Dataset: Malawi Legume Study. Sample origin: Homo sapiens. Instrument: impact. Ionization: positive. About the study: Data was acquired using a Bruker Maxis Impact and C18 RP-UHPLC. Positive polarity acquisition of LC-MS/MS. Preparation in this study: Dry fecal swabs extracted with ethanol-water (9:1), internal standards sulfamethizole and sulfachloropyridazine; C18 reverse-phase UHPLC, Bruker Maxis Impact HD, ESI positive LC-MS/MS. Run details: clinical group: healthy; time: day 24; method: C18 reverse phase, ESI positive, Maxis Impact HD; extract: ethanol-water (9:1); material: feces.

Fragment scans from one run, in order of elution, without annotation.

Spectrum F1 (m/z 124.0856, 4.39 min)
83.0611  4
84.9630  5
102.9697  5
121.9579  5
124.0867  100

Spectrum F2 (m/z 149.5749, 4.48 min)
105.0338  100
105.9589  16
106.0364  60
108.0385  30
121.0277  16
128.0192  21

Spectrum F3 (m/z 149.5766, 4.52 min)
77.0369  19
105.0323  100
108.9824  27
123.0463  16

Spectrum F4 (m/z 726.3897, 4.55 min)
150.0905  15
212.1293  9
263.1192  8
298.1645  8
309.1234  12
314.1638  12
342.1567  13
343.1688  31
344.1746  25
414.1857  10
416.2021  22
475.2101  11
541.2824  14
583.2885  13
599.2914  61
600.2953  16
601.2993  25
603.3083  8
666.3660  11
723.3630  9
724.3776  29
726.3845  100

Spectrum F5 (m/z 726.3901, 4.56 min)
309.1194  19
342.1620  22
343.2257  13
344.1573  13
364.2633  12
391.0885  12
414.1802  12
416.1970  14
458.2115  15
472.1822  15
475.2025  13
500.0009  12
541.2866  13
583.2982  16
599.1880  13
599.2416  13
599.2823  92
600.2919  25
601.3094  23
651.4981  12
724.3710  41
726.3901  100

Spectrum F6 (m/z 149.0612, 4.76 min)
77.0373  7
84.9586  3
85.0878  8
99.0044  5
105.0316  11
105.0694  3
132.9740  6
134.0442  5
149.0606  100

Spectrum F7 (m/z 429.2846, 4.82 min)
115.0766  10
121.1122  19
123.0875  10
141.1064  10
213.1634  9
233.1971  13
241.1927  12
253.1422  11
253.1909  17
293.0008  9
323.2597  9
343.2491  10
346.0206  9
351.1049  13
367.3026  12
373.2939  13
401.1925  14
411.2963  20
413.2630  15
413.3049  70
414.3126  24
429.2822  100

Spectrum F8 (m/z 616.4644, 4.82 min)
175.1339  35
185.9516  27
210.9223  32
227.9336  40
244.9292  40
245.9379  73
246.9198  38
247.9364  51
248.9207  26
267.9456  23
269.9306  28
287.9517  37
291.9391  28
311.9441  44
331.9668  29
351.9658  30
393.9690  69
413.9688  38
475.9922  79
501.3699  30
540.0138  31
616.4556  100

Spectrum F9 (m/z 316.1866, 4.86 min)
95.0835  8
105.0331  15
149.0598  100
150.0615  9
150.1390  2
151.0556  2
163.1061  2
203.1881  2
236.1227  2
239.1409  3
243.1625  3
244.1613  2
245.0707  3
257.1466  3
266.1504  3
279.2397  2
280.2368  3
304.6825  6
307.1830  10
313.0657  2
316.1857  6

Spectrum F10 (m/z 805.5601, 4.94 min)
392.2850  2
411.2717  2
413.2122  3
413.2656  100
414.2705  31
415.2798  12
416.2957  2
431.2774  2
803.5459  8

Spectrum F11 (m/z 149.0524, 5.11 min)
105.0345  100
123.0307  27
130.0006  24
130.0502  31
134.0412  26
138.0466  41

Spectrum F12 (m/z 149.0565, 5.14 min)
105.0005  8
105.0343  28
106.0376  10
108.9704  4
122.0731  5
149.0598  100

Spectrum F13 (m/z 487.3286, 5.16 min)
85.1035  5
90.9771  6
150.1067  8
161.1294  6
197.0833  6
237.9680  5
238.9634  5
247.1558  7
254.8920  5
268.2119  6
275.1549  5
307.2250  5
314.1466  6
320.2035  6
342.0701  7
365.1429  8
366.1268  5
401.2263  5
408.0776  5
414.2256  6
446.3311  6
487.3246  100

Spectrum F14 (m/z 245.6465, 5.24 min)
86.9932  9
93.0693  21
95.0847  10
124.0876  15
135.1131  13
159.1162  10
170.0795  16
177.0914  21
184.0953  16
185.0500  8
196.1151  14
197.1089  10
198.1095  10
207.0540  11
215.0609  10
217.0584  9
225.1374  29
226.1288  12
234.1404  100
235.1360  9
243.0842  15
243.1442  12

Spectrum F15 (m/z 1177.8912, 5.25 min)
215.1793  2
339.2693  6
357.2798  100
358.2834  25
359.2861  3
375.2898  12
376.2929  3
785.5954  38
786.5994  20
787.6023  5

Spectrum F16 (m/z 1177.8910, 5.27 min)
339.2694  6
357.2802  100
358.2835  26
359.2862  3
375.2906  14
376.2950  3
767.5848  2
785.5966  47
786.6001  23
787.6036  6

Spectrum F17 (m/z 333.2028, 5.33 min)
105.0305  6
116.9324  5
139.1087  4
149.0593  100
150.0601  20
151.0651  7
163.1117  4
175.1245  4
183.0754  3
203.0949  3
223.0605  3
263.2201  4
274.1168  4
296.2843  3
297.2310  4
307.1641  3
314.3123  5
315.7709  5
317.3043  4
330.7252  4
331.2021  6

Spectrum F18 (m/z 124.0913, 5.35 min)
83.0596  100
96.9970  90

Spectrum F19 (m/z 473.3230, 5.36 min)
80.9464  9
107.0880  7
120.0862  8
161.1360  7
164.1389  11
189.1169  7
199.0613  7
249.2567  7
275.1351  7
340.2296  7
347.2744  11
363.1751  9
397.2717  8
403.1759  7
407.4835  9
417.0472  7
433.2879  8
437.2025  8
458.1546  7
467.2642  8
471.3170  41
473.3252  100

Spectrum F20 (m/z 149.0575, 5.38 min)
104.0091  7
105.0322  52
122.0235  7
132.9559  6
134.0766  10
149.0591  100

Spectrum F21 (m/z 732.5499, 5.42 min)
117.0876  27
117.1013  26
151.0720  23
184.0773  50
186.1240  21
225.0801  21
247.1425  26
254.9871  20
257.9416  20
347.1084  28
377.2467  20
389.1349  20
390.8725  20
407.3032  21
461.2207  21
466.3686  26
562.9789  22
588.9088  24
596.0841  26
651.1931  21
667.9772  30
732.5566  100

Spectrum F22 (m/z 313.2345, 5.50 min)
79.0572  3
97.0993  3
105.0314  8
140.9923  3
149.0063  5
149.0600  100
157.1038  3
217.1495  3
227.1363  3
228.9640  3
252.2322  3
272.1527  3
277.2144  4
281.0858  3
284.1371  3
289.9179  2
293.2082  9
294.2120  7
295.2148  3
311.2244  3
311.2711  3
313.2325  39

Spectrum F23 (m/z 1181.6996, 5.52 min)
173.1319  14
177.1648  17
187.1485  34
191.1416  14
201.1656  16
247.1724  16
249.1522  14
435.2975  23
437.3082  32
453.3021  59
454.3167  18
455.3176  100
456.3167  25
457.3302  18
473.3250  23
483.3080  25
499.3079  44
500.3091  15
501.3207  16
1035.6467  47
1036.6465  50
1181.7064  38

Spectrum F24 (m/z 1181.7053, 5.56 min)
187.1482  19
201.1628  15
391.3004  18
407.2923  13
435.2927  14
437.3082  30
453.3031  42
455.3142  67
456.3193  21
457.3206  17
473.3261  16
481.2996  14
483.3106  26
499.3076  34
500.3021  13
501.3177  22
517.3192  20
519.3322  13
1035.6465  100
1036.6439  53
1037.6595  29
1181.7034  51

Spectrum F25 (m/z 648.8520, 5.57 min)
149.0479  3
149.0613  2
173.1325  2
181.9844  2
187.1481  2
305.1382  2
317.0602  2
337.1056  100
338.1102  12
339.1159  4
390.2303  2
429.2284  3
487.7750  2
504.6050  2
577.3189  2
587.4761  2
610.3275  15
610.8306  12
611.3373  4
619.3385  14
619.8301  4
630.8560  5

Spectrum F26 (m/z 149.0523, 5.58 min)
84.0451  41
105.0331  100
106.0392  41
128.0232  54
134.0107  36

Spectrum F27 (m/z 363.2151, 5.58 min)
91.0530  25
124.0075  29
136.0796  33
143.9969  33
151.1033  33
183.1748  49
187.1206  22
188.0862  33
223.0615  27
224.9078  20
228.9071  53
252.0072  33
287.1607  43
301.8099  20
314.8707  22
320.2162  59
331.0992  22
339.9134  22
361.2353  24
363.2137  100

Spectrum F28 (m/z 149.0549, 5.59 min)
105.0325  100
105.0499  31
106.0373  17
107.0547  20
138.0516  24
140.0310  22
142.9651  14

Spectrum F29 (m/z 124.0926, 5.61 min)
84.0556  100

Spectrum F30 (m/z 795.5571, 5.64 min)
124.9963  7
184.0698  5
261.0902  5
281.1368  7
307.1046  8
333.1118  5
337.1005  10
378.7603  7
388.9108  6
392.2103  6
399.2028  5
417.9874  7
442.2790  5
476.0830  6
499.3215  6
524.5281  6
538.9214  5
547.0449  8
620.9727  6
645.1951  6
792.9672  6
795.5497  100

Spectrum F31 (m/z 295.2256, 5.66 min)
85.1008  8
109.1001  17
121.0998  7
135.0614  7
135.1233  8
153.1295  18
168.0802  10
196.0961  7
233.1154  7
235.1471  10
236.1662  13
237.1975  8
239.1408  10
254.1366  7
255.2182  17
261.1612  9
262.1768  9
275.0873  6
277.2166  7
291.0090  9
293.1791  8
295.2221  100

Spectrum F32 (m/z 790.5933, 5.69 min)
117.0905  87
118.0944  30
135.1087  36
144.1060  35
184.0757  41
201.1599  21
215.0253  21
225.0373  25
315.1932  34
355.0963  24
367.0150  24
424.2239  24
438.2043  23
519.2275  24
626.8631  25
640.0958  30
646.1735  28
712.0141  22
725.1293  31
744.9934  24
787.1403  23
790.5999  100

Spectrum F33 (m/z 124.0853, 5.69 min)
80.0470  2
83.0553  2
124.0864  100

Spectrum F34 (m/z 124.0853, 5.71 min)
83.0611  2
124.0875  100

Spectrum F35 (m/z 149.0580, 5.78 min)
77.0361  6
104.8845  6
105.0343  31
108.9138  4
140.9487  6
149.0600  100

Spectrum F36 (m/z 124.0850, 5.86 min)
83.0608  4
124.0884  100

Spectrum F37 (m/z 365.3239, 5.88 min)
118.0938  26
144.0879  14
155.0907  28
157.0764  14
169.1003  32
170.1072  39
183.1191  23
194.1324  14
195.1000  14
204.1109  14
211.1487  31
225.8840  17
252.1850  30
253.1910  15
283.2480  23
285.2636  14
291.1805  21
309.2646  16
314.1628  18
323.2769  19
362.2269  19
365.3214  100

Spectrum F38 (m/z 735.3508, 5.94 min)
146.9828  9
184.0750  4
263.2935  3
321.1454  4
337.1104  10
419.1819  2
421.2343  100
422.2417  15
423.2323  3
546.2935  2

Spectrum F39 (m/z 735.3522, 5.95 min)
146.9828  6
184.0743  8
192.9022  2
256.0443  2
288.1577  2
290.9492  2
321.1414  11
322.1330  2
329.0135  2
337.1032  4
338.1700  3
389.1141  3
419.1825  15
421.1289  2
421.2319  100
422.2354  29
423.2373  5
438.1306  2
475.1375  2
521.0151  2
638.3027  2
733.5319  3

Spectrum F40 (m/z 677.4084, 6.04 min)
137.1317  11
203.1284  10
337.0991  27
338.1039  13
350.6729  14
361.1845  10
363.2408  11
365.1387  61
366.0520  10
367.1223  9
401.1832  9
467.2970  9
498.4409  8
501.2628  8
534.2273  9
537.4591  9
537.5528  9
538.5213  22
561.1055  9
619.0816  12
631.4120  14
677.4153  100

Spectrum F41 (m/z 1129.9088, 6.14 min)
135.1182  3
149.1324  3
163.1495  3
169.1244  3
177.1632  3
181.1217  2
195.1396  7
223.1726  4
245.2274  2
249.1853  5
263.2006  4
323.2737  5
341.2861  14
342.2885  3
359.2965  100
360.2999  25
361.3040  4
735.5945  7
736.5997  3
753.6086  31
754.6116  15
755.6152  4

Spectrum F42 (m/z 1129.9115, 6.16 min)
135.1162  3
151.1554  2
177.1671  4
195.1365  6
209.1513  2
217.2009  3
223.1721  3
249.1845  2
263.2043  10
323.2815  4
341.2813  12
342.2853  3
359.2961  100
360.3006  27
717.5744  3
735.5831  6
736.6044  6
737.5906  3
753.6088  32
754.6118  17
755.6180  5
1129.8969  3

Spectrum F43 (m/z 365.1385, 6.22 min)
101.0708  3
111.0921  3
121.0995  3
154.9403  3
301.2736  4
307.1299  3
331.2622  2
331.7112  4
349.1944  3
349.3033  2
349.9594  5
355.2139  3
363.3330  3
365.1394  100

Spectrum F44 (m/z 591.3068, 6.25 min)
164.0751  7
166.0873  13
199.1691  8
211.1276  8
229.1594  8
285.1599  9
297.1592  7
299.1545  14
301.1616  13
317.0767  7
343.1640  57
344.1742  100
345.1834  25
347.2054  8
405.1787  10
464.2230  9
466.2287  9
468.2516  13
469.2613  8
470.2641  41
574.4559  7
591.3150  45

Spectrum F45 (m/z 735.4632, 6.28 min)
87.0181  7
131.0683  6
147.0637  7
149.0739  7
165.0815  6
173.0892  7
184.0699  13
194.0195  8
230.0719  6
313.2776  9
344.8720  7
362.9598  7
406.2961  6
409.1685  6
449.0065  6
451.1360  5
690.4272  7
731.5026  6
732.5776  8
733.5734  9
733.8943  6
735.4587  100

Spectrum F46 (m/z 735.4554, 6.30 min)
143.0364  8
144.0807  11
162.1134  6
184.0683  16
198.0938  6
220.9640  7
221.0426  6
307.3165  6
345.2397  12
351.1951  8
357.2332  8
364.8510  6
440.2374  7
491.2645  7
640.3622  7
643.4542  6
689.4347  9
690.4687  12
732.4872  9
732.5729  13
733.5549  12
735.4495  100

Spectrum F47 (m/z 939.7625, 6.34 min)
321.2116  7
339.2232  38
340.2284  6
345.2398  28
346.2458  2
357.2340  43
358.2371  7
375.2454  21
376.2481  3
639.4917  100
640.4963  37
641.4969  9
645.5065  3

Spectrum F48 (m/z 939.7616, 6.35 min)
321.2133  9
339.2213  49
340.2281  5
345.2404  19
357.2328  39
358.2374  7
359.2368  2
375.2430  24
639.4933  100
640.4967  28
641.4987  8
645.5071  3

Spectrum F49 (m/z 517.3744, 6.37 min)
140.0659  4
145.1057  8
184.0795  5
213.0737  6
240.0707  6
252.0496  5
323.2555  5
337.1039  4
355.2167  5
357.2501  5
363.2687  5
373.3126  4
385.2942  5
415.2595  5
418.7385  5
445.0033  5
458.2641  6
475.0870  6
484.3144  6
486.7478  5
508.3370  5
517.3748  100

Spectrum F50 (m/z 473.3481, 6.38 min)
127.0763  6
165.0969  6
175.1390  6
208.1055  5
211.0860  5
236.0825  6
309.1350  6
317.6592  5
322.9415  5
327.2217  5
345.2437  10
357.2358  9
359.2253  5
363.1877  6
387.2695  5
397.2890  5
435.1964  5
442.2611  5
456.9662  6
469.0221  5
471.3177  5
473.3491  100

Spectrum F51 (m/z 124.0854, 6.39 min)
83.0600  2
110.5356  4
124.0871  100

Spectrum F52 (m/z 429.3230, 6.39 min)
83.0505  10
86.0956  7
87.0373  9
102.0733  9
162.9448  9
203.1777  7
268.8090  9
285.0670  13
295.1153  10
311.2004  9
315.1765  11
325.2709  7
335.1579  7
340.2025  7
346.2403  7
370.8522  7
403.2743  8
409.2757  7
411.3255  9
427.2372  8
427.3171  12
429.3259  100

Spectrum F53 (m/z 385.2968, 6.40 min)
117.0690  6
136.0430  9
153.1285  8
164.0796  6
169.0348  10
199.0924  7
242.1251  9
261.0089  13
291.1876  7
296.2994  11
301.1703  7
323.2647  8
327.0775  9
345.2504  7
347.2488  8
357.2258  7
361.2319  8
367.3616  8
368.3378  9
368.3767  11
368.8176  7
385.2954  100

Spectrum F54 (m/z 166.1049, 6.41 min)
84.9593  15
102.9677  3
124.0885  100
125.0841  4
125.9853  7
148.0871  6

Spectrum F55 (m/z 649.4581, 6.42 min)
317.0652  5
318.0727  2
337.1064  100
338.1141  13
339.1167  5
508.5201  3
566.3226  2
603.5286  2
649.4543  24

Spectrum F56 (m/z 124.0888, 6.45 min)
80.0349  2
82.9570  2
83.0619  2
83.1100  1
84.9584  2
116.9675  1
124.0873  100

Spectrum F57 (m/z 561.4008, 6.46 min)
123.0841  8
137.0573  10
159.0968  9
162.0892  8
164.0098  9
178.1039  8
183.0595  8
198.1053  11
204.1004  8
205.0007  8
250.0344  9
265.0835  9
265.1683  8
281.1580  10
293.1753  9
316.8694  8
337.1080  18
400.1647  8
431.2523  8
477.1778  8
501.3512  11
561.3992  100

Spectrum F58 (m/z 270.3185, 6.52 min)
91.0555  5
109.1001  5
123.0807  8
137.1347  5
139.0061  5
141.1279  4
167.0900  6
181.0835  4
197.0737  5
230.1493  4
258.1675  4
270.3172  100

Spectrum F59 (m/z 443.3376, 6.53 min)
135.1218  8
136.0625  8
151.0171  7
165.0954  35
166.1012  6
204.0347  6
225.9985  6
239.1431  7
240.9221  8
284.0943  7
293.8000  6
305.9090  8
326.8525  8
355.2191  6
373.2267  6
389.1691  7
412.0482  7
420.3010  8
443.3346  100

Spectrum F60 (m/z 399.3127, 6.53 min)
85.0322  8
97.1020  6
105.0734  8
123.0685  8
195.0704  7
210.0982  8
212.1071  7
256.9582  7
310.3221  8
318.2293  6
337.1298  9
341.2101  6
355.2689  6
357.0529  7
382.2981  6
382.3792  7
383.0714  8
383.3293  8
395.8221  6
397.1702  8
397.3033  6
399.3113  100

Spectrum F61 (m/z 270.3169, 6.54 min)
82.9470  3
85.1008  2
95.0856  2
99.1167  3
102.0502  2
109.0993  2
124.0900  2
149.0819  3
191.1025  2
210.1303  3
211.1265  2
217.0841  2
230.1473  2
237.1917  2
251.0572  2
252.9805  2
253.1687  2
254.2489  3
259.7550  3
267.1126  4
270.3182  100

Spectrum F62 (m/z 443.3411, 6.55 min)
87.0457  7
123.1162  7
136.0652  8
143.0830  8
155.1070  6
165.0912  7
170.1403  6
185.1405  6
235.2677  6
263.0338  8
293.1482  6
321.2428  9
335.2087  6
343.0311  10
366.3248  6
381.3083  9
383.0167  8
399.2458  6
441.2688  8
441.3027  7
441.3346  7
443.3354  100

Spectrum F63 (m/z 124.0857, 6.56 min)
80.0512  2
83.0600  2
84.0426  3
84.0565  2
106.0690  2
113.9679  2
117.0468  3
124.0876  100
